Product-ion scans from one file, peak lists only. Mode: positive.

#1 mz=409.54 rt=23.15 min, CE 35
(207.76, 1161)  (280.86, 1884)  (282.02, 1741)  (294.24, 7090)  (295.21, 2262)  (300.06, 2385)  (335.04, 1423)  (336.62, 1180)  (345.13, 2905)  (346.14, 2391)  (347.04, 1152)  (348.99, 1743)  (351.82, 10000)  (352.81, 1290)  (363.91, 1323)  (370.63, 1185)  (391.16, 2167)  (392.10, 2590)  (393.35, 1178)  (394.49, 1370)  (400.17, 1444)  (401.14, 1469)

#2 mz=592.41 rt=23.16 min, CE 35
(234.13, 987)  (272.22, 807)  (321.09, 1672)  (341.24, 1018)  (355.40, 1508)  (390.35, 1035)  (408.26, 5400)  (410.21, 1610)  (428.22, 2299)  (441.99, 993)  (443.06, 817)  (446.24, 1322)  (464.18, 2482)  (465.08, 2114)  (482.01, 898)  (518.09, 1366)  (521.31, 1942)  (526.39, 797)  (532.25, 795)  (574.33, 9956)  (583.23, 10000)  (584.07, 6597)

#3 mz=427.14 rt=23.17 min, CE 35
(158.77, 438)  (214.93, 10000)  (232.06, 850)  (232.72, 2213)  (240.77, 1013)  (241.84, 980)  (277.05, 435)  (297.03, 1034)  (298.90, 3945)  (306.98, 1827)  (316.79, 1265)  (344.94, 7285)  (352.95, 674)  (358.87, 745)  (362.89, 846)  (368.54, 480)  (370.75, 508)  (382.26, 1458)  (408.41, 1798)  (409.14, 1715)  (410.12, 1272)  (417.96, 1135)

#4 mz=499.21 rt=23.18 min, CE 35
(313.88, 304)  (349.13, 286)  (370.89, 854)  (388.65, 453)  (425.00, 353)  (435.85, 428)  (480.68, 445)  (481.44, 262)  (489.38, 2810)  (490.18, 10000)

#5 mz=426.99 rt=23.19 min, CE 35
(214.81, 9312)  (232.63, 2817)  (240.81, 1199)  (241.96, 793)  (297.12, 939)  (298.06, 997)  (299.02, 3823)  (307.16, 2581)  (317.91, 714)  (344.96, 10000)  (353.15, 934)  (358.92, 1172)  (362.25, 916)  (363.34, 737)  (366.06, 683)  (370.83, 876)  (382.41, 2158)  (408.38, 3772)  (409.20, 1743)  (410.14, 1409)  (417.35, 1526)  (418.24, 795)

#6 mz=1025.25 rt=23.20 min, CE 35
(688.96, 1887)  (796.82, 1733)  (828.64, 1726)  (874.76, 4331)  (887.72, 2396)  (894.20, 1636)  (896.75, 10000)  (897.49, 8555)  (901.02, 3545)  (908.70, 1865)  (915.38, 3391)  (935.02, 1610)  (941.00, 1473)  (947.73, 2524)  (949.30, 2084)  (950.40, 2573)  (959.64, 2515)  (960.93, 2418)  (961.82, 3689)  (963.18, 1836)  (965.90, 3635)  (1006.63, 2372)

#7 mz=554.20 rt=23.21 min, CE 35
(227.15, 573)  (325.27, 418)  (340.30, 622)  (355.26, 746)  (368.98, 315)  (386.71, 246)  (404.30, 1395)  (405.04, 360)  (413.51, 4321)  (426.11, 1191)  (440.06, 488)  (449.03, 492)  (471.57, 1096)  (480.12, 369)  (480.96, 231)  (489.95, 1403)  (493.35, 864)  (494.29, 348)  (509.28, 232)  (535.68, 1036)  (536.50, 508)  (545.16, 10000)

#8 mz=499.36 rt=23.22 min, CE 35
(313.86, 586)  (349.02, 724)  (370.92, 1538)  (388.75, 1247)  (424.41, 250)  (425.12, 683)  (430.91, 321)  (435.26, 430)  (436.05, 699)  (438.76, 440)  (441.16, 228)  (442.71, 235)  (444.10, 209)  (458.08, 258)  (481.25, 926)  (482.19, 477)  (490.13, 10000)  (490.88, 1203)  (491.53, 257)  (499.49, 221)

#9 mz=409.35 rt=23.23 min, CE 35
(207.73, 991)  (223.89, 655)  (259.02, 655)  (276.21, 1082)  (277.54, 716)  (280.77, 770)  (282.00, 989)  (294.25, 10000)  (298.89, 849)  (299.87, 844)  (334.90, 966)  (344.92, 1364)  (346.09, 1675)  (347.02, 782)  (351.19, 807)  (351.84, 7983)  (353.01, 950)  (391.11, 1516)  (392.16, 1456)  (393.98, 980)  (400.10, 1237)  (401.07, 770)

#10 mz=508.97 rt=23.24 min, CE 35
(307.12, 218)  (345.10, 659)  (380.99, 637)  (398.62, 225)  (434.93, 10000)  (490.61, 206)  (491.68, 239)  (499.79, 298)  (500.50, 406)

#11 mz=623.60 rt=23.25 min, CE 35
(174.96, 344)  (235.01, 628)  (257.12, 453)  (263.06, 999)  (274.34, 499)  (307.14, 734)  (321.29, 437)  (326.19, 804)  (332.15, 1261)  (343.51, 580)  (344.17, 2605)  (350.14, 698)  (361.26, 484)  (403.11, 890)  (420.43, 435)  (431.16, 1606)  (434.99, 876)  (495.13, 1420)  (553.38, 321)  (563.30, 416)  (605.46, 4875)  (606.46, 10000)

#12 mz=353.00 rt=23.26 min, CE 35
(171.98, 976)  (201.92, 1292)  (207.74, 880)  (215.87, 1482)  (224.85, 10000)  (225.83, 2249)  (226.90, 5747)  (229.04, 1379)  (231.02, 900)  (235.12, 1058)  (242.21, 947)  (242.96, 2598)  (244.06, 1786)  (244.82, 3198)  (270.88, 981)  (279.00, 1632)  (288.87, 5527)  (295.96, 1421)  (296.95, 9873)  (314.70, 1490)  (334.87, 3647)  (336.07, 1115)

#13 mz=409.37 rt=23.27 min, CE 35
(207.85, 868)  (223.78, 779)  (225.05, 635)  (276.31, 608)  (277.53, 745)  (280.95, 800)  (294.22, 10000)  (298.83, 659)  (334.70, 867)  (340.97, 831)  (345.15, 1278)  (345.97, 2690)  (347.07, 792)  (348.71, 1036)  (349.90, 688)  (350.87, 631)  (351.85, 6997)  (354.02, 625)  (370.79, 673)  (391.01, 1813)  (392.05, 1951)  (400.14, 1398)

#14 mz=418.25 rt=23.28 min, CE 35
(174.99, 10000)  (175.95, 5859)  (242.98, 1151)  (254.22, 1048)  (255.19, 2448)  (262.23, 1215)  (288.49, 1182)  (289.32, 1000)  (290.07, 830)  (307.52, 793)  (353.50, 1082)  (358.13, 1583)  (359.07, 755)  (360.80, 766)  (362.92, 796)  (364.44, 3018)  (373.09, 1838)  (374.20, 854)  (399.50, 2800)  (400.41, 6606)  (408.99, 1921)  (418.12, 978)

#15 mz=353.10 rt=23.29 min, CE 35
(201.85, 1925)  (215.97, 1255)  (218.94, 905)  (224.82, 8682)  (225.79, 1949)  (226.95, 4578)  (229.14, 1372)  (229.97, 982)  (242.73, 3623)  (243.96, 1198)  (244.72, 3210)  (262.92, 951)  (278.89, 1559)  (285.15, 970)  (288.90, 7163)  (295.92, 1138)  (296.84, 10000)  (314.69, 937)  (334.87, 2404)  (336.04, 1160)  (343.85, 983)  (352.91, 1011)

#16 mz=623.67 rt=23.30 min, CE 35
(235.07, 771)  (257.20, 470)  (263.18, 1016)  (274.30, 482)  (306.97, 1188)  (321.21, 431)  (326.20, 870)  (332.30, 1254)  (343.13, 364)  (344.23, 2983)  (350.20, 743)  (361.36, 539)  (403.35, 900)  (420.26, 366)  (431.18, 1599)  (434.95, 1719)  (495.10, 2487)  (553.37, 348)  (558.40, 326)  (563.39, 433)  (605.61, 7144)  (606.40, 10000)

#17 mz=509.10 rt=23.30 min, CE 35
(345.00, 493)  (381.11, 537)  (434.96, 10000)  (500.55, 317)

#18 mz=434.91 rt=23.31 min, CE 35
(307.07, 10000)

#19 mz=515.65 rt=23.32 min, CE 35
(157.96, 547)  (175.06, 3325)  (225.13, 770)  (242.07, 2345)  (257.12, 4131)  (258.17, 490)  (271.25, 1580)  (274.20, 1188)  (278.24, 535)  (306.07, 408)  (341.23, 1498)  (365.11, 495)  (367.27, 482)  (368.22, 676)  (382.37, 610)  (385.35, 798)  (387.14, 441)  (441.08, 531)  (473.18, 429)  (497.43, 2300)  (498.38, 10000)  (499.42, 1978)

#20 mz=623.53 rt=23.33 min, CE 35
(175.12, 392)  (235.16, 865)  (257.15, 593)  (263.07, 1349)  (274.20, 626)  (307.05, 809)  (321.24, 458)  (326.32, 938)  (332.24, 1638)  (343.59, 826)  (344.24, 3201)  (350.25, 948)  (361.30, 492)  (403.21, 1142)  (420.27, 526)  (431.23, 2024)  (435.04, 1058)  (495.08, 1515)  (553.43, 401)  (558.46, 543)  (605.69, 9810)  (606.45, 10000)

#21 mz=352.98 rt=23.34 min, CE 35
(201.96, 1185)  (216.03, 1009)  (224.84, 10000)  (225.90, 1874)  (227.05, 4067)  (229.05, 1125)  (229.92, 1049)  (231.12, 989)  (242.76, 3523)  (244.06, 1820)  (244.93, 1604)  (263.07, 1243)  (271.13, 1064)  (279.01, 1881)  (289.08, 4688)  (292.91, 886)  (296.82, 8857)  (314.87, 1659)  (334.83, 3435)  (335.91, 1221)  (342.85, 1294)  (352.94, 1088)

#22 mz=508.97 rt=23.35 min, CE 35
(307.06, 206)  (344.94, 540)  (381.00, 509)  (434.96, 10000)  (491.12, 271)  (499.69, 250)  (500.57, 421)

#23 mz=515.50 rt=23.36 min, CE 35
(158.05, 711)  (175.04, 3367)  (225.09, 741)  (242.09, 2377)  (257.14, 5103)  (271.32, 1990)  (274.19, 1312)  (305.99, 494)  (341.28, 1956)  (365.02, 898)  (367.20, 562)  (368.23, 692)  (382.39, 686)  (385.25, 924)  (387.03, 653)  (402.51, 485)  (441.14, 624)  (473.39, 559)  (496.92, 523)  (497.67, 3284)  (498.44, 10000)  (499.41, 863)

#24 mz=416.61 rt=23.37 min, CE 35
(128.84, 324)  (156.96, 406)  (157.95, 382)  (174.94, 10000)  (204.87, 314)  (214.97, 288)  (215.98, 295)  (222.46, 263)  (237.18, 490)  (242.17, 514)  (250.22, 486)  (254.15, 2517)  (286.18, 260)  (303.28, 257)  (337.17, 339)  (341.75, 290)  (345.06, 582)  (346.21, 275)  (352.97, 286)  (363.25, 991)  (398.31, 1489)  (399.32, 2754)

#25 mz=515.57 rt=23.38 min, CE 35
(157.95, 470)  (175.00, 3611)  (225.08, 803)  (242.14, 2849)  (257.13, 4390)  (271.09, 1627)  (274.16, 1153)  (278.15, 459)  (306.16, 359)  (341.22, 1372)  (365.04, 730)  (367.33, 612)  (368.27, 603)  (382.24, 411)  (385.30, 575)  (387.14, 507)  (402.41, 407)  (440.88, 659)  (473.50, 492)  (497.43, 2235)  (498.37, 10000)  (499.38, 1095)

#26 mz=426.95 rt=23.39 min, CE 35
(214.76, 10000)  (232.12, 901)  (232.76, 2861)  (240.86, 4641)  (241.91, 936)  (258.62, 1469)  (296.99, 1404)  (298.02, 1921)  (299.01, 3008)  (307.05, 3079)  (307.99, 1376)  (315.72, 823)  (345.10, 6724)  (351.89, 793)  (352.92, 912)  (358.90, 801)  (362.24, 988)  (370.92, 977)  (382.50, 2273)  (408.43, 3286)  (409.66, 2642)  (417.17, 996)

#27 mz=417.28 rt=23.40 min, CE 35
(128.86, 398)  (157.11, 434)  (158.09, 343)  (175.02, 10000)  (204.71, 751)  (214.78, 550)  (231.94, 344)  (237.13, 369)  (242.10, 396)  (249.91, 750)  (254.13, 2969)  (289.15, 423)  (296.98, 440)  (306.90, 458)  (337.16, 382)  (342.84, 529)  (345.04, 692)  (353.80, 798)  (363.20, 1525)  (398.42, 1440)  (399.32, 2993)  (408.66, 419)

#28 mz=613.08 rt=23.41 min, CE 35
(307.14, 792)  (345.01, 1027)  (418.69, 586)  (437.04, 5371)  (463.09, 4060)  (477.95, 1553)  (485.17, 9243)  (497.14, 521)  (502.64, 1436)  (504.05, 2281)  (505.18, 1059)  (521.98, 684)  (535.26, 563)  (538.92, 2181)  (544.69, 1416)  (548.99, 689)  (556.79, 1697)  (568.28, 534)  (594.99, 6030)  (596.04, 10000)  (603.70, 2117)  (604.50, 2034)

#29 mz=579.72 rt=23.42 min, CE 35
(307.00, 1450)  (311.02, 1857)  (429.02, 7437)  (430.00, 1744)  (447.19, 1829)  (451.08, 8457)  (452.24, 2957)  (458.94, 1731)  (486.90, 3245)  (504.83, 8101)  (506.04, 1780)  (515.25, 4490)  (516.09, 1826)  (520.33, 1433)  (522.54, 1500)  (533.92, 1602)  (536.31, 2297)  (559.36, 3806)  (561.31, 7378)  (562.16, 8584)  (570.19, 10000)  (571.07, 2788)

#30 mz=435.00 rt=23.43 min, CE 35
(307.06, 10000)  (360.91, 207)  (378.81, 219)

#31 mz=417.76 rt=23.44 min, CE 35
(174.99, 10000)  (176.10, 5557)  (231.89, 3416)  (249.41, 1750)  (254.15, 1718)  (255.18, 1926)  (287.03, 1060)  (289.04, 2252)  (296.96, 1333)  (306.87, 2185)  (342.93, 4431)  (344.98, 1604)  (353.83, 4641)  (357.20, 1704)  (362.56, 1267)  (373.12, 1274)  (389.05, 994)  (397.02, 1338)  (398.55, 1561)  (399.35, 2759)  (400.25, 4529)  (408.36, 1699)

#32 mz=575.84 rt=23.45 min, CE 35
(290.04, 480)  (306.95, 10000)  (307.98, 2705)  (390.82, 1799)  (425.23, 270)  (426.10, 305)  (434.40, 239)  (447.25, 1901)  (454.98, 203)  (457.04, 672)  (483.04, 307)  (500.90, 712)  (501.92, 204)  (511.94, 381)  (514.94, 271)  (558.00, 7134)  (559.18, 656)  (566.00, 292)  (566.68, 811)  (567.52, 282)

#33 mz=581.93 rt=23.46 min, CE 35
(453.20, 320)  (499.62, 297)  (508.59, 1335)  (517.43, 706)  (518.07, 438)  (563.46, 704)  (564.15, 2001)  (572.72, 10000)  (573.61, 1223)

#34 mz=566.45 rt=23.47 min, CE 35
(307.12, 1779)  (351.92, 280)  (353.93, 397)  (380.85, 529)  (416.01, 436)  (416.76, 599)  (434.19, 451)  (434.88, 10000)  (438.04, 2546)  (439.05, 430)  (455.95, 484)  (473.73, 291)  (491.84, 965)  (492.98, 651)  (501.70, 335)  (503.01, 495)  (525.36, 362)  (547.71, 548)  (548.46, 637)  (549.15, 816)  (550.63, 385)  (557.01, 2301)

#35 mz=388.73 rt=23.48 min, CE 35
(258.01, 1996)  (259.03, 1426)  (259.91, 2079)  (261.05, 3210)  (277.64, 1617)  (278.78, 1043)  (307.20, 1268)  (314.16, 1238)  (314.85, 7676)  (320.19, 1098)  (324.27, 1945)  (324.93, 2832)  (328.88, 10000)  (330.10, 1388)  (331.12, 1555)  (332.89, 1791)  (350.52, 1207)  (360.08, 1040)  (360.90, 1537)  (370.05, 2018)  (371.04, 3879)  (388.79, 1893)

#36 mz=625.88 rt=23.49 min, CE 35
(333.14, 506)  (334.25, 952)  (345.41, 1622)  (346.11, 646)  (433.27, 826)  (437.05, 526)  (475.99, 1056)  (497.17, 1155)  (498.12, 2024)  (515.80, 531)  (544.74, 504)  (551.45, 750)  (553.58, 570)  (557.45, 1675)  (559.75, 922)  (561.42, 726)  (568.98, 541)  (607.54, 6035)  (608.51, 10000)  (609.44, 1616)  (616.57, 1622)  (617.31, 2717)

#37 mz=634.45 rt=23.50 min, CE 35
(424.09, 1219)  (436.32, 1044)  (474.89, 1843)  (483.99, 964)  (500.03, 1171)  (506.07, 1136)  (507.01, 1910)  (542.01, 3057)  (542.96, 2054)  (556.66, 1013)  (557.44, 1587)  (560.07, 1224)  (561.24, 1193)  (566.10, 1512)  (570.34, 1440)  (574.41, 2539)  (590.60, 1066)  (616.27, 10000)  (617.26, 4182)  (617.99, 1120)  (625.22, 3918)  (625.88, 2859)

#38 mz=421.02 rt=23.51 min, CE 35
(301.16, 2191)  (307.07, 4155)  (330.30, 1843)  (330.94, 3452)  (345.16, 3284)  (345.96, 1881)  (347.17, 5312)  (349.09, 1847)  (356.16, 2825)  (361.27, 3159)  (365.09, 4463)  (375.32, 2135)  (377.01, 2991)  (378.13, 3667)  (379.88, 2401)  (392.98, 1880)  (401.01, 2195)  (402.41, 4263)  (403.36, 2864)  (411.45, 10000)  (412.47, 4141)  (420.86, 3713)

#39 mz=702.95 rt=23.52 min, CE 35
(306.99, 3210)  (434.82, 5068)  (537.10, 695)  (553.21, 1877)  (557.98, 970)  (574.48, 1273)  (575.19, 10000)  (592.49, 911)  (612.71, 670)  (617.09, 957)  (620.06, 727)  (628.80, 1644)  (631.60, 635)  (638.30, 1296)  (639.16, 1144)  (640.07, 1049)  (643.19, 899)  (658.64, 730)  (684.34, 1145)  (685.11, 2749)  (693.91, 3025)  (700.62, 1182)

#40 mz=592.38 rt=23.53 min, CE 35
(234.05, 527)  (321.25, 1121)  (355.16, 544)  (390.38, 530)  (408.39, 2214)  (410.25, 1030)  (428.34, 885)  (442.13, 585)  (443.09, 587)  (446.24, 602)  (464.02, 1255)  (465.09, 2080)  (499.86, 562)  (518.02, 816)  (519.18, 692)  (527.78, 925)  (528.70, 811)  (550.49, 677)  (574.53, 4565)  (575.30, 495)  (583.10, 10000)  (583.94, 2795)

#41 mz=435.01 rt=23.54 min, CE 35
(306.99, 10000)  (360.85, 218)  (378.72, 243)

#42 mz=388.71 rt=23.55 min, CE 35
(242.99, 1487)  (257.22, 1868)  (258.08, 2479)  (259.97, 1458)  (261.04, 3477)  (306.90, 1873)  (311.89, 1538)  (314.24, 2141)  (314.92, 9102)  (324.86, 3577)  (329.03, 10000)  (331.06, 1959)  (332.82, 1967)  (343.93, 1907)  (344.99, 2106)  (346.08, 2220)  (359.85, 1393)  (360.90, 2522)  (370.05, 1698)  (371.11, 4553)  (379.88, 1552)  (389.02, 1951)

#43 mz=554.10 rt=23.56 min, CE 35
(227.04, 1065)  (325.06, 726)  (340.29, 1565)  (355.26, 916)  (369.06, 369)  (404.37, 2405)  (413.44, 5576)  (426.08, 1192)  (439.88, 835)  (443.61, 389)  (449.02, 496)  (471.40, 1528)  (480.94, 498)  (489.85, 2052)  (490.75, 661)  (493.30, 1613)  (494.29, 411)  (498.70, 450)  (535.42, 1040)  (536.31, 1848)  (544.90, 10000)  (545.53, 3616)

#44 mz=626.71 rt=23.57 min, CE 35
(476.09, 1215)  (476.98, 4028)  (498.37, 4277)  (499.05, 6509)  (532.87, 1589)  (539.89, 1578)  (544.78, 1676)  (550.79, 1405)  (551.95, 2136)  (553.22, 4116)  (553.88, 8584)  (554.55, 1425)  (557.48, 1654)  (558.78, 2734)  (562.00, 1677)  (562.64, 10000)  (570.53, 1215)  (585.33, 1570)  (608.37, 4492)  (609.38, 8511)  (617.00, 1910)  (617.74, 9077)

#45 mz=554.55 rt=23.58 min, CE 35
(227.06, 604)  (325.25, 315)  (340.26, 547)  (341.02, 230)  (355.26, 620)  (368.86, 264)  (404.32, 705)  (405.01, 490)  (413.55, 3521)  (426.32, 1301)  (440.13, 511)  (449.16, 550)  (471.51, 823)  (480.01, 366)  (480.93, 201)  (490.12, 1194)  (494.26, 310)  (535.94, 501)  (536.59, 687)  (537.26, 251)  (545.14, 10000)  (546.06, 630)

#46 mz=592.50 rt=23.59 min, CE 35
(314.86, 345)  (321.27, 502)  (355.35, 665)  (408.36, 895)  (428.32, 431)  (442.06, 607)  (442.98, 540)  (464.08, 1492)  (464.95, 1941)  (477.98, 357)  (482.34, 847)  (483.01, 472)  (499.96, 338)  (510.63, 341)  (517.87, 658)  (519.06, 1147)  (527.62, 659)  (528.49, 728)  (574.41, 3850)  (575.40, 939)  (583.24, 10000)  (584.06, 3574)

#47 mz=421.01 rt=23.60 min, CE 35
(270.96, 3345)  (292.24, 2971)  (307.12, 9072)  (328.58, 5122)  (329.81, 5239)  (331.07, 5518)  (345.11, 7402)  (346.15, 7676)  (353.00, 4392)  (356.82, 6289)  (357.85, 5503)  (360.82, 3635)  (363.03, 5981)  (366.13, 2983)  (376.24, 5713)  (377.06, 7217)  (392.94, 7090)  (402.37, 7832)  (403.19, 10000)  (410.98, 5239)  (411.90, 6826)  (420.90, 6001)

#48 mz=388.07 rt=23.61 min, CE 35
(242.52, 3206)  (244.05, 2849)  (257.99, 10000)  (260.20, 7236)  (277.77, 6958)  (295.74, 2334)  (314.21, 3679)  (321.26, 2854)  (323.86, 2292)  (324.95, 6670)  (327.39, 2377)  (332.53, 3926)  (342.26, 2205)  (342.98, 4241)  (345.30, 3186)  (359.90, 4534)  (360.88, 3010)  (370.13, 8350)  (371.03, 4158)  (378.71, 3857)  (379.38, 4844)  (387.70, 3560)

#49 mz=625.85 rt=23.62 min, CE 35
(326.23, 533)  (344.35, 566)  (345.34, 1162)  (346.30, 772)  (405.20, 754)  (433.09, 534)  (476.04, 725)  (497.05, 1183)  (498.14, 1477)  (548.48, 613)  (551.25, 726)  (551.97, 506)  (553.07, 582)  (557.41, 516)  (561.40, 577)  (565.33, 619)  (581.58, 521)  (607.41, 3904)  (608.52, 10000)  (609.54, 1486)  (616.37, 863)  (617.06, 1967)

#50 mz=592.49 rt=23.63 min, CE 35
(234.26, 469)  (321.26, 454)  (390.34, 514)  (408.45, 1180)  (442.14, 560)  (443.06, 632)  (464.06, 1276)  (465.06, 2137)  (472.96, 472)  (481.81, 529)  (482.81, 508)  (517.85, 462)  (518.74, 543)  (519.47, 461)  (528.39, 818)  (532.16, 471)  (550.50, 534)  (574.33, 3608)  (575.46, 1111)  (583.16, 10000)  (583.95, 3271)  (592.72, 462)

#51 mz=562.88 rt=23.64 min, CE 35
(480.62, 203)  (490.24, 265)  (498.57, 285)  (544.90, 1324)  (545.58, 481)  (553.87, 10000)

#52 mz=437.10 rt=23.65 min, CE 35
(294.26, 206)  (309.01, 2478)  (345.02, 10000)  (362.88, 295)

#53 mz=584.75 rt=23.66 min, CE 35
(307.00, 734)  (372.98, 869)  (390.86, 233)  (399.68, 242)  (434.88, 3328)  (455.09, 643)  (456.98, 10000)  (474.84, 348)  (478.21, 263)  (510.14, 409)  (511.06, 796)  (520.39, 857)  (540.71, 248)  (566.14, 355)  (567.27, 1544)  (575.19, 1656)  (576.11, 1230)  (584.52, 385)

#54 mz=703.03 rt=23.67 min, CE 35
(307.11, 4302)  (434.96, 7031)  (537.01, 435)  (553.13, 922)  (557.30, 381)  (558.08, 2056)  (572.98, 440)  (574.39, 620)  (575.15, 10000)  (576.40, 398)  (628.73, 1848)  (630.13, 467)  (634.77, 504)  (638.24, 454)  (639.09, 892)  (640.04, 452)  (643.33, 546)  (644.18, 452)  (684.67, 1300)  (685.48, 970)  (693.77, 696)  (703.00, 379)

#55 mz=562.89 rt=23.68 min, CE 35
(435.14, 212)  (480.68, 213)  (490.20, 219)  (498.61, 246)  (544.87, 1060)  (545.56, 626)  (553.96, 10000)

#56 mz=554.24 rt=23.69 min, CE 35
(227.06, 601)  (325.29, 535)  (340.33, 999)  (355.17, 762)  (369.00, 266)  (404.23, 1497)  (404.86, 302)  (413.52, 4348)  (421.92, 259)  (425.99, 1155)  (440.00, 931)  (448.90, 434)  (471.49, 1001)  (479.91, 292)  (480.86, 284)  (490.01, 1550)  (493.27, 927)  (494.33, 369)  (517.88, 232)  (535.64, 1210)  (536.56, 855)  (545.06, 10000)

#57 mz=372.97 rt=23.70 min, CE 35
(187.95, 382)  (242.98, 10000)  (245.10, 364)  (260.12, 877)  (260.75, 1938)  (314.74, 259)  (316.96, 440)  (354.97, 486)  (356.02, 202)  (372.79, 2947)

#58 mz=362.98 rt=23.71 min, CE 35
(232.82, 1196)  (234.95, 1588)  (242.85, 10000)  (244.13, 682)  (250.85, 993)  (252.86, 754)  (258.22, 1725)  (268.90, 629)  (288.26, 1045)  (288.98, 6187)  (296.95, 987)  (299.18, 734)  (304.06, 1937)  (306.94, 1812)  (318.82, 635)  (320.13, 630)  (324.82, 1414)  (342.90, 1704)  (345.08, 2451)  (346.12, 1711)  (353.98, 1327)  (362.88, 4792)

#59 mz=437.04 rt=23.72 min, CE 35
(309.06, 2133)  (344.99, 10000)  (362.63, 382)  (408.63, 233)

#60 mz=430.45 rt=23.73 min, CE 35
(245.00, 6646)  (302.00, 4570)  (303.00, 2153)  (307.07, 2195)  (342.04, 5469)  (345.09, 2744)  (345.92, 2539)  (354.98, 3347)  (355.97, 6982)  (356.93, 2037)  (358.12, 3247)  (359.41, 10000)  (362.01, 3293)  (364.76, 2362)  (365.55, 2238)  (366.86, 3474)  (371.75, 2137)  (372.89, 2520)  (389.82, 2983)  (412.17, 4590)  (413.23, 4475)  (421.30, 4666)

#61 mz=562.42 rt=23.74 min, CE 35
(480.37, 279)  (489.74, 441)  (497.87, 238)  (498.48, 204)  (544.86, 2179)  (553.72, 10000)

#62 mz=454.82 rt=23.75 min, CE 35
(242.91, 560)  (269.78, 10000)  (287.60, 1854)  (298.99, 240)  (326.93, 240)  (345.06, 958)  (390.99, 441)  (392.03, 220)  (408.93, 363)  (437.24, 239)

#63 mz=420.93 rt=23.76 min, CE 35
(270.99, 2388)  (292.01, 2515)  (293.06, 2529)  (307.15, 10000)  (329.17, 2355)  (331.07, 2681)  (345.16, 4639)  (346.15, 5571)  (347.10, 3269)  (356.17, 3467)  (357.13, 2717)  (361.40, 2400)  (364.58, 3347)  (366.19, 2057)  (377.06, 4160)  (378.49, 2664)  (402.06, 4897)  (402.66, 2260)  (403.32, 2876)  (411.24, 6489)  (412.24, 3662)  (420.73, 4675)
